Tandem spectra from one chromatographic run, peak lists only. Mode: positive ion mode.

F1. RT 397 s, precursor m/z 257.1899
(67.0549 16)
(79.0548 10)
(81.0705 15)
(93.0705 14)
(95.0860 22)
(105.0702 11)
(107.0860 13)
(117.0702 11)
(119.0858 16)
(121.1015 15)
(131.0857 30)
(133.1013 22)
(143.0858 13)
(145.1013 100)
(157.1013 21)
(159.1169 37)
(169.1014 16)
(171.1169 23)
(173.0963 22)
(173.1324 17)
(175.1120 14)
(183.1170 21)
(187.1116 11)
(197.1327 16)
(213.1638 17)
(215.1795 11)
(239.1795 42)
(257.1901 64)

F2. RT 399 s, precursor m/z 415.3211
(81.0704 44)
(93.0702 30)
(95.0859 90)
(107.0858 50)
(109.1015 62)
(119.0857 40)
(121.1013 67)
(123.1171 21)
(133.1012 49)
(135.0805 30)
(135.1169 71)
(145.1010 30)
(147.1169 57)
(149.1325 60)
(159.1168 55)
(161.1324 38)
(163.1117 29)
(163.1480 36)
(173.1325 63)
(175.1480 23)
(177.1274 58)
(187.1481 28)
(189.1635 31)
(191.1430 100)
(195.1379 34)
(201.1638 22)
(205.1586 41)
(397.3106 33)

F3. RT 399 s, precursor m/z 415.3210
(81.0704 57)
(93.0703 39)
(95.0860 100)
(105.0703 24)
(107.0859 64)
(109.1015 78)
(119.0857 51)
(121.1014 80)
(123.1171 25)
(133.1013 56)
(135.0806 35)
(135.1169 88)
(145.1012 40)
(147.1168 60)
(149.1325 70)
(159.1168 57)
(161.1326 43)
(163.1117 40)
(163.1482 36)
(173.1325 75)
(177.1275 68)
(187.1483 32)
(189.1637 30)
(191.1430 94)
(192.1463 31)
(195.1380 31)
(201.1639 24)
(205.1588 37)

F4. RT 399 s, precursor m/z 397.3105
(81.0704 28)
(93.0703 24)
(95.0859 44)
(105.0702 20)
(107.0859 42)
(109.1015 36)
(119.0857 41)
(121.1014 50)
(131.0856 17)
(133.1013 42)
(135.0805 22)
(135.1169 36)
(145.1012 42)
(147.1168 55)
(149.1325 28)
(159.1168 79)
(161.1325 33)
(163.1118 24)
(163.1481 23)
(173.1325 65)
(175.1481 20)
(177.1275 27)
(187.1481 36)
(189.1637 45)
(191.1430 100)
(201.1639 35)
(205.1585 18)
(397.3115 21)

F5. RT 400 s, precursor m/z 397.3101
(81.0703 37)
(93.0703 36)
(95.0859 57)
(105.0701 28)
(107.0857 52)
(109.1013 45)
(119.0856 53)
(121.1012 56)
(131.0856 24)
(133.1011 51)
(135.0805 25)
(135.1167 43)
(145.1010 48)
(147.1167 69)
(149.1324 38)
(159.1167 85)
(160.1198 19)
(161.1324 39)
(163.1116 29)
(163.1479 26)
(173.1323 69)
(175.1481 20)
(177.1273 34)
(187.1482 36)
(189.1636 42)
(191.1429 100)
(192.1462 23)
(201.1638 37)

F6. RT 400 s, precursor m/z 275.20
(55.0549 28)
(67.0549 32)
(69.0705 23)
(79.0547 31)
(81.0704 40)
(83.0859 20)
(91.0546 42)
(93.0703 41)
(95.0859 33)
(105.0702 71)
(107.0858 37)
(109.1015 22)
(117.0700 15)
(119.0857 72)
(121.1014 27)
(131.0855 28)
(133.1012 96)
(135.0802 18)
(145.1012 37)
(147.1167 56)
(149.0962 40)
(159.1167 31)
(161.1327 22)
(163.1118 32)
(173.1323 13)
(239.1800 13)
(257.1906 17)
(275.2005 100)

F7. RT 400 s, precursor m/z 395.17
(57.0706 4)
(67.0548 1)
(69.0703 3)
(71.0861 2)
(81.0704 3)
(93.0704 1)
(95.0858 4)
(96.0810 2)
(98.0968 100)
(99.1001 3)
(107.0856 2)
(109.1015 3)
(119.0854 2)
(121.1014 3)
(123.1172 1)
(133.1013 2)
(135.1170 1)
(145.1013 2)
(147.1172 2)
(159.1172 2)
(161.1324 2)
(173.1335 2)
(182.1539 15)
(214.0280 1)
(294.0911 3)
(311.1171 53)
(312.1204 4)
(395.1747 2)

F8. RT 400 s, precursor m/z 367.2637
(55.0549 14)
(67.0549 19)
(69.0705 34)
(81.0704 100)
(93.0702 57)
(95.0497 17)
(95.0859 96)
(105.0702 24)
(107.0858 66)
(109.1014 40)
(119.0857 37)
(121.1014 54)
(123.1170 69)
(133.1013 35)
(135.1169 38)
(137.1325 62)
(145.1011 33)
(147.1168 21)
(149.1324 18)
(157.1009 14)
(159.1168 32)
(161.1323 21)
(163.1482 42)
(173.1323 39)
(175.1483 24)
(187.1480 17)
(197.1322 17)
(367.2625 44)

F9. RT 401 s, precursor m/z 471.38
(55.0548 16)
(57.0706 20)
(67.0546 17)
(69.0704 31)
(81.0703 44)
(83.0858 22)
(93.0701 29)
(95.0858 100)
(97.1015 16)
(105.0703 23)
(107.0857 64)
(109.1013 77)
(119.0856 35)
(121.1013 58)
(123.1168 49)
(133.1010 36)
(135.1167 37)
(145.1012 18)
(147.1167 37)
(149.1320 20)
(159.1171 30)
(161.1321 34)
(163.1479 15)
(173.1322 25)
(175.1477 25)
(187.1481 20)
(189.1639 17)
(201.1637 18)

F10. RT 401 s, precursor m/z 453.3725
(67.0548 30)
(69.0705 43)
(81.0703 61)
(83.0860 27)
(93.0703 46)
(95.0859 96)
(105.0701 27)
(107.0858 85)
(109.1015 100)
(119.0856 45)
(121.1011 63)
(123.1169 59)
(133.1010 57)
(135.1169 41)
(145.1007 32)
(147.1169 42)
(149.1330 27)
(159.1168 44)
(161.1323 38)
(163.1483 24)
(173.1325 34)
(175.1486 27)
(187.1473 25)
(189.1634 24)
(201.1634 23)
(203.1793 28)
(215.1791 35)
(229.1933 24)

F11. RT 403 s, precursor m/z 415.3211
(64.0400 35)
(81.0703 53)
(93.0702 42)
(95.0858 97)
(107.0857 68)
(109.1013 70)
(119.0855 47)
(121.1013 76)
(123.1167 32)
(133.1012 59)
(135.0804 31)
(135.1167 74)
(145.1011 35)
(147.1166 60)
(149.1323 64)
(159.1166 63)
(161.1323 39)
(163.1114 33)
(163.1478 33)
(165.0545 47)
(173.1323 64)
(177.1271 62)
(187.1482 39)
(189.1637 31)
(191.1427 100)
(195.1375 32)
(205.1587 41)
(397.3102 35)

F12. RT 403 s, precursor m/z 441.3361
(57.0705 14)
(67.0548 11)
(69.0704 18)
(81.0703 35)
(83.0860 15)
(84.0449 13)
(93.0702 20)
(95.0859 50)
(105.0701 13)
(107.0857 37)
(109.1014 52)
(119.0856 24)
(121.1012 41)
(123.1171 20)
(133.1012 27)
(135.1168 28)
(145.1012 15)
(147.1169 23)
(149.1321 19)
(159.1167 13)
(161.1324 20)
(163.1478 17)
(175.1478 14)
(177.1635 13)
(187.1483 19)
(189.1637 14)
(201.1634 11)
(205.1584 100)

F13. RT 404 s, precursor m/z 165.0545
(72.9377 3)
(74.9380 1)
(79.0547 1)
(81.0704 3)
(83.0133 1)
(84.9462 3)
(90.9481 1)
(91.0548 1)
(95.0495 1)
(95.0861 1)
(97.9539 1)
(98.9615 1)
(102.9565 2)
(109.0651 3)
(113.9639 8)
(115.9643 63)
(116.9721 18)
(131.9744 2)
(133.9748 6)
(137.0598 3)
(142.9663 3)
(147.0439 2)
(163.0390 50)
(165.0546 100)

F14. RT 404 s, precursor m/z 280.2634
(55.0550 23)
(57.0706 25)
(67.0549 57)
(69.0705 58)
(81.0704 96)
(83.0860 57)
(93.0703 20)
(95.0859 100)
(97.1016 40)
(100.0760 16)
(105.0703 11)
(107.0858 22)
(109.1015 60)
(111.1171 12)
(114.0916 15)
(119.0859 15)
(121.1014 23)
(123.1170 31)
(133.1013 25)
(135.1169 19)
(137.1325 13)
(147.1167 19)
(149.1326 14)
(161.1325 16)
(163.1481 11)
(175.1483 11)
(245.2260 27)
(263.2365 22)

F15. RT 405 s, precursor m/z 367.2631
(69.0705 19)
(81.0704 96)
(93.0703 43)
(95.0859 100)
(105.0702 17)
(107.0858 56)
(109.1014 32)
(119.0857 22)
(121.1014 37)
(123.1170 87)
(133.1011 21)
(135.1168 31)
(137.1324 64)
(145.1011 18)
(147.1170 17)
(157.1013 20)
(159.1168 27)
(161.1326 17)
(163.1481 30)
(173.1324 26)
(175.1478 16)
(185.1323 16)
(197.1324 22)
(199.1481 15)
(321.2574 38)
(339.2681 23)
(349.2523 29)
(367.2629 59)

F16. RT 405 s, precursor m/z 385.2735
(69.0704 16)
(81.0704 100)
(83.0860 10)
(93.0703 29)
(95.0859 68)
(107.0858 40)
(109.1014 25)
(119.0857 12)
(121.1014 31)
(123.1170 24)
(133.1012 12)
(135.1169 51)
(137.1325 61)
(145.1013 12)
(147.1172 11)
(149.1325 13)
(159.1168 16)
(161.1322 10)
(173.1324 11)
(185.1323 14)
(191.1794 34)
(203.1073 10)
(203.1426 9)
(231.1376 13)
(321.2574 21)
(339.2681 32)
(349.2527 10)
(367.2629 21)

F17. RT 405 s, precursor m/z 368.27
(69.0705 24)
(81.0704 85)
(93.0703 37)
(95.0860 100)
(105.0702 17)
(107.0859 52)
(109.1015 27)
(119.0857 22)
(121.1014 37)
(123.1170 71)
(133.1013 18)
(135.1169 27)
(137.1325 50)
(145.1012 15)
(147.1169 16)
(149.1324 13)
(157.1012 15)
(159.1169 21)
(161.1326 15)
(163.1482 23)
(173.1325 23)
(175.1483 14)
(185.1325 15)
(197.1327 17)
(321.2574 23)
(322.2608 15)
(349.2526 18)
(368.2663 20)

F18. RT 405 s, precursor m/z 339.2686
(69.0705 15)
(81.0704 30)
(93.0703 12)
(95.0860 54)
(107.0859 24)
(109.1015 19)
(119.0858 12)
(121.1014 28)
(123.1170 38)
(133.1013 10)
(135.1170 15)
(137.1325 12)
(145.1012 14)
(147.1169 11)
(149.1326 20)
(157.1011 14)
(159.1169 15)
(161.1325 11)
(173.1324 14)
(175.1483 11)
(189.1275 17)
(197.1326 13)
(201.1273 17)
(215.1432 13)
(257.1900 14)
(281.2262 14)
(321.2569 21)
(339.2682 100)

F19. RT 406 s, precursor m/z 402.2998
(55.0549 9)
(57.0706 53)
(67.0547 13)
(69.0705 20)
(71.0861 36)
(81.0704 39)
(83.0861 15)
(85.1017 22)
(93.0702 10)
(95.0859 49)
(97.0288 36)
(97.1013 11)
(99.0443 26)
(107.0857 13)
(109.1014 32)
(119.0856 8)
(121.1013 10)
(123.1168 18)
(127.0390 12)
(133.1010 9)
(135.1167 12)
(137.1326 14)
(145.1012 8)
(147.1163 9)
(283.2628 100)
(284.2657 12)
(339.2669 13)
(367.2622 11)

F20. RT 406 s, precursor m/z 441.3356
(69.0704 29)
(81.0704 56)
(83.0859 27)
(93.0702 35)
(95.0858 98)
(107.0857 69)
(109.1014 100)
(119.0858 43)
(121.1013 83)
(123.1170 47)
(133.1011 46)
(135.1168 59)
(137.0961 33)
(147.1167 49)
(149.1326 46)
(159.1165 29)
(161.1325 39)
(163.1483 58)
(165.1271 41)
(173.1323 27)
(175.1479 58)
(177.1637 28)
(179.1428 40)
(187.1480 29)
(189.1639 29)
(193.1587 37)
(233.1531 31)
(241.1946 33)

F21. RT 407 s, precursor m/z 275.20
(55.0550 18)
(64.0461 9)
(67.0550 20)
(69.0706 18)
(79.0549 30)
(81.0705 28)
(83.0862 15)
(91.0548 65)
(93.0705 28)
(95.0861 22)
(105.0703 98)
(107.0860 27)
(109.1017 14)
(117.0703 13)
(119.0859 82)
(121.1014 15)
(131.0856 20)
(133.1014 100)
(145.1014 33)
(147.1170 96)
(149.0963 10)
(157.1014 8)
(159.1170 23)
(161.1326 21)
(173.1325 11)
(185.1333 9)
(257.1903 14)
(275.2008 90)

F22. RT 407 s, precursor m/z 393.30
(55.0186 11)
(67.0549 8)
(69.0706 22)
(71.0498 20)
(81.0705 21)
(83.0861 12)
(87.0446 100)
(93.0704 11)
(95.0860 38)
(97.1017 9)
(107.0860 17)
(109.1016 37)
(121.1015 15)
(123.1170 14)
(133.1016 10)
(135.1170 11)
(137.1325 10)
(145.1014 7)
(147.1169 10)
(149.1325 6)
(151.1120 7)
(159.1170 7)
(161.1327 10)
(173.1326 8)
(187.1480 6)
(315.1637 8)
(333.1739 6)
(393.3000 20)

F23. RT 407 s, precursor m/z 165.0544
(57.9355 1)
(64.0436 1)
(64.0473 1)
(72.9377 4)
(74.9381 1)
(79.0548 1)
(81.0704 3)
(83.0134 1)
(84.9462 3)
(91.0546 1)
(95.0495 1)
(95.0859 1)
(97.9538 1)
(98.9618 2)
(102.9566 2)
(109.0651 3)
(109.1017 1)
(113.9639 10)
(115.9643 71)
(116.9721 22)
(119.0496 1)
(131.9742 2)
(133.9747 7)
(137.0598 2)
(142.9663 3)
(147.0438 2)
(163.0390 50)
(165.0546 100)

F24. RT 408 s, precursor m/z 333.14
(131.0003 41)
(140.9846 29)
(143.0000 24)
(155.0001 27)
(157.0160 23)
(166.9999 24)
(169.0161 29)
(170.9948 22)
(174.9900 83)
(177.0209 25)
(179.0363 14)
(181.0161 18)
(182.9956 15)
(183.0315 14)
(185.0105 60)
(189.0055 100)
(191.0368 23)
(195.0318 15)
(197.0113 14)
(199.0261 31)
(201.0058 24)
(203.0210 34)
(203.0371 15)
(205.0522 20)
(209.0104 13)
(211.0257 13)
(215.0210 23)
(223.0269 13)

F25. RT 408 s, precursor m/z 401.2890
(55.0186 17)
(55.0550 9)
(57.0706 100)
(67.0549 21)
(69.0341 26)
(69.0705 29)
(71.0497 14)
(71.0861 82)
(73.0290 11)
(81.0341 29)
(81.0704 45)
(83.0860 36)
(85.0290 12)
(85.1016 55)
(95.0859 74)
(97.0288 93)
(97.1016 19)
(99.0444 76)
(105.0702 7)
(107.0860 9)
(109.0287 38)
(109.1015 39)
(123.1171 19)
(127.0391 56)
(135.1170 7)
(147.1168 7)
(283.2631 43)
(311.2937 29)

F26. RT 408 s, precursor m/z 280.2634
(55.0549 16)
(57.0706 13)
(67.0549 74)
(68.0583 6)
(69.0705 30)
(71.0861 7)
(79.0547 8)
(81.0704 100)
(82.0736 11)
(83.0861 24)
(93.0703 17)
(95.0859 89)
(96.0892 10)
(97.1015 17)
(105.0702 8)
(107.0858 14)
(109.1014 41)
(119.0857 8)
(121.1014 14)
(123.1170 18)
(133.1013 10)
(135.1168 12)
(137.1326 9)
(147.1167 9)
(149.1322 9)
(161.1321 7)
(245.2262 10)
(263.2366 9)

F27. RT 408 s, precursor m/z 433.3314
(64.0404 44)
(69.0705 34)
(81.0704 48)
(83.0861 26)
(93.0703 27)
(95.0860 100)
(99.0443 17)
(105.0702 17)
(107.0858 61)
(109.1015 67)
(119.0856 30)
(121.1014 71)
(123.1170 40)
(133.1012 48)
(135.1170 97)
(145.1013 23)
(147.1167 47)
(149.1325 39)
(151.1116 17)
(159.1167 50)
(161.1326 30)
(163.1117 30)
(173.1326 22)
(177.1275 56)
(181.1222 24)
(187.1478 17)
(191.1430 19)
(195.1377 39)

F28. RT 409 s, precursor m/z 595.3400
(81.0702 1)
(89.0601 1)
(95.0858 1)
(109.1014 2)
(121.1013 1)
(147.1169 1)
(237.0425 1)
(255.0517 1)
(294.0745 1)
(303.0885 1)
(309.0982 3)
(480.2160 20)
(481.2151 2)
(494.2311 5)
(495.2395 32)
(496.2471 22)
(497.2534 3)
(509.2580 1)
(511.2713 70)
(512.2748 13)
(513.2877 7)
(514.2894 1)
(529.2820 100)
(530.2856 14)
(531.2978 40)
(532.3026 8)
(552.2917 1)
(571.3257 3)

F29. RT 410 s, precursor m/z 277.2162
(55.0550 16)
(67.0549 23)
(69.0705 14)
(79.0548 56)
(81.0704 35)
(83.0861 11)
(91.0547 14)
(93.0704 100)
(94.0737 4)
(95.0860 30)
(97.0651 4)
(97.1017 6)
(105.0703 16)
(107.0859 67)
(109.1014 14)
(119.0856 16)
(121.1015 62)
(123.1169 2)
(131.0855 6)
(133.1014 15)
(135.1170 53)
(145.1013 5)
(147.1170 12)
(149.1326 25)
(157.1013 4)
(161.1323 6)
(163.1476 4)
(277.2171 8)

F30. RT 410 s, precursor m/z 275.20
(55.0550 24)
(67.0549 27)
(69.0706 23)
(79.0548 26)
(81.0704 38)
(83.0861 24)
(91.0547 63)
(93.0704 35)
(95.0860 36)
(105.0703 90)
(107.0859 36)
(109.1015 19)
(117.0701 13)
(119.0858 84)
(121.1014 21)
(131.0857 27)
(133.1013 94)
(135.1170 13)
(145.1013 36)
(147.1169 90)
(149.0964 19)
(159.1170 36)
(161.1326 26)
(163.1114 14)
(173.1326 16)
(239.1796 12)
(257.1902 16)
(275.2006 100)

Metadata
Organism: Euphorbiaceae
Mass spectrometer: Q-Exactive Plus
Preparation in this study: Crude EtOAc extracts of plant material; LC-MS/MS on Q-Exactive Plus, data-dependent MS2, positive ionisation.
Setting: New Caledonia
Method: Q-Exactive Plus, ddMS2, positive mode
Extract: ethyl acetate
Material: plant crude extract
Data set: New Caledonian Euphorbiaceae part2
Accession: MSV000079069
